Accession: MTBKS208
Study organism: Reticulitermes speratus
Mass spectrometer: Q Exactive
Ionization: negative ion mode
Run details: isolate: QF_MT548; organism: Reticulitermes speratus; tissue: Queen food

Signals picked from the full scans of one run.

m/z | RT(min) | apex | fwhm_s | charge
483.8363 | 57.63 | 3.5e4 | 28 | -
436.8174 | 57.63 | 3.4e4 | 27 | -
501.7891 | 57.63 | 3.2e4 | 28 | -
479.7450 | 57.63 | 3.1e4 | 30 | -
537.7720 | 57.63 | 3.0e4 | 30 | -
432.8230 | 57.63 | 2.7e4 | 28 | -
507.8006 | 57.63 | 2.5e4 | 28 | -
420.8428 | 57.63 | 2.5e4 | 52 | -
416.8480 | 57.63 | 2.5e4 | 67 | -
518.2400 | 57.63 | 2.4e4 | 18 | -
537.7953 | 57.63 | 2.0e4 | 27 | -
361.9725 | 57.63 | 2.0e4 | 28 | -
623.7533 | 57.63 | 1.9e4 | 21 | -
509.8000 | 57.63 | 1.9e4 | 28 | 1
362.8774 | 57.63 | 1.8e4 | 16 | 1
621.7339 | 57.63 | 1.8e4 | 28 | -
350.8598 | 57.63 | 1.7e4 | 27 | -
504.8048 | 57.63 | 1.7e4 | 23 | 1
440.9270 | 57.63 | 1.7e4 | 21 | -
452.0058 | 57.63 | 1.6e4 | 18 | -
520.7795 | 57.63 | 1.6e4 | 11 | -
567.7985 | 57.63 | 1.5e4 | 21 | -
524.8891 | 57.63 | 1.5e4 | 11 | -
568.7757 | 57.63 | 1.5e4 | 44 | -
395.7829 | 57.63 | 1.4e4 | 20 | -
374.0277 | 57.63 | 1.4e4 | 30 | -
391.8730 | 57.63 | 1.4e4 | 16 | -
658.7190 | 57.63 | 1.3e4 | 20 | -
374.9917 | 57.63 | 1.2e4 | 694 | -
239.9037 | 57.63 | 1.2e4 | 14 | -
307.0075 | 57.63 | 1.2e4 | 24 | -
541.7915 | 57.63 | 1.2e4 | 25 | -
379.8645 | 57.63 | 1.2e4 | 14 | -
580.7545 | 57.63 | 1.1e4 | 26 | -
536.7974 | 57.63 | 1.1e4 | 12 | -
309.8581 | 57.63 | 1.0e4 | 20 | -
500.8083 | 57.63 | 1.0e4 | 9 | -
488.8302 | 57.63 | 1.0e4 | 95 | -
549.7850 | 57.63 | 9.2e3 | 55 | -
657.7202 | 57.63 | 8.9e3 | 24 | -
346.8658 | 57.63 | 8.9e3 | 25 | -
495.7955 | 57.63 | 8.5e3 | 25 | -
426.7886 | 57.63 | 8.5e3 | 57 | -
342.8566 | 57.63 | 8.2e3 | 27 | -
418.8675 | 57.63 | 8.1e3 | 14 | -
247.9838 | 57.66 | 5.2e4 | 90 | -
239.9501 | 57.66 | 5.1e4 | 103 | -
233.9313 | 57.66 | 4.2e4 | 150 | -
307.8574 | 57.66 | 3.5e4 | 21 | -
660.7137 | 57.66 | 2.8e4 | 23 | 1
317.9672 | 57.66 | 1.7e4 | 99 | -
582.7503 | 57.66 | 1.7e4 | 40 | -
274.8912 | 57.66 | 1.7e4 | 71 | -
551.8476 | 57.66 | 1.5e4 | 28 | -
377.8640 | 57.66 | 1.4e4 | 21 | -
227.8950 | 57.66 | 1.2e4 | 96 | -
398.8795 | 57.66 | 1.1e4 | 12 | -
303.9408 | 57.66 | 1.1e4 | 14 | -
451.8710 | 57.66 | 9.9e3 | 30 | -
533.7776 | 57.66 | 9.8e3 | 50 | -
494.7949 | 57.66 | 9.7e3 | 25 | -
513.7954 | 57.66 | 9.6e3 | 25 | -
581.7528 | 57.66 | 9.4e3 | 32 | -
333.9414 | 58.01 | 1.4e4 | 176 | -
403.8512 | 58.04 | 6.1e4 | 172 | -
471.8391 | 58.04 | 3.0e4 | 172 | -
319.8891 | 58.04 | 2.8e4 | 127 | -
487.8134 | 58.04 | 2.3e4 | 171 | -
258.9171 | 58.04 | 1.8e4 | 104 | -
342.8792 | 58.04 | 1.7e4 | 42 | -
426.8409 | 58.04 | 1.6e4 | 12 | -
518.2400 | 58.04 | 1.6e4 | 25 | -
494.0531 | 58.04 | 9.7e3 | 26 | -
515.7904 | 58.07 | 2.6e4 | 27 | -
401.8550 | 58.07 | 1.4e4 | 63 | -
358.8533 | 58.09 | 2.2e4 | 91 | -
265.1493 | 58.34 | 1.1e4 | 556 | -
259.9282 | 58.54 | 1.2e4 | 105 | -
281.0043 | 58.57 | 9.3e3 | 146 | -
449.8503 | 58.63 | 1.1e4 | 56 | -
551.8066 | 58.63 | 8.6e3 | 23 | -
350.8959 | 58.63 | 8.2e3 | 63 | -
539.7906 | 58.66 | 9.3e4 | 8 | 1
656.7189 | 58.66 | 7.9e4 | 8 | 1
496.7927 | 58.66 | 5.7e4 | 14 | -
497.7906 | 58.66 | 5.6e4 | 8 | -
571.8893 | 58.66 | 5.1e4 | 14 | 1
467.7886 | 58.66 | 5.0e4 | 19 | -
637.7083 | 58.66 | 4.3e4 | 9 | -
483.8361 | 58.66 | 4.1e4 | 14 | -
537.7719 | 58.66 | 3.9e4 | 14 | -
543.7853 | 58.66 | 3.9e4 | 8 | -
660.7133 | 58.66 | 3.7e4 | 8 | -
584.7499 | 58.66 | 3.7e4 | 14 | -
465.7895 | 58.66 | 3.7e4 | 16 | -
479.7451 | 58.66 | 3.2e4 | 16 | -
515.7901 | 58.66 | 3.2e4 | 11 | -
621.7343 | 58.66 | 2.6e4 | 14 | -
509.7998 | 58.66 | 2.5e4 | 8 | -
551.8474 | 58.66 | 2.2e4 | 8 | -
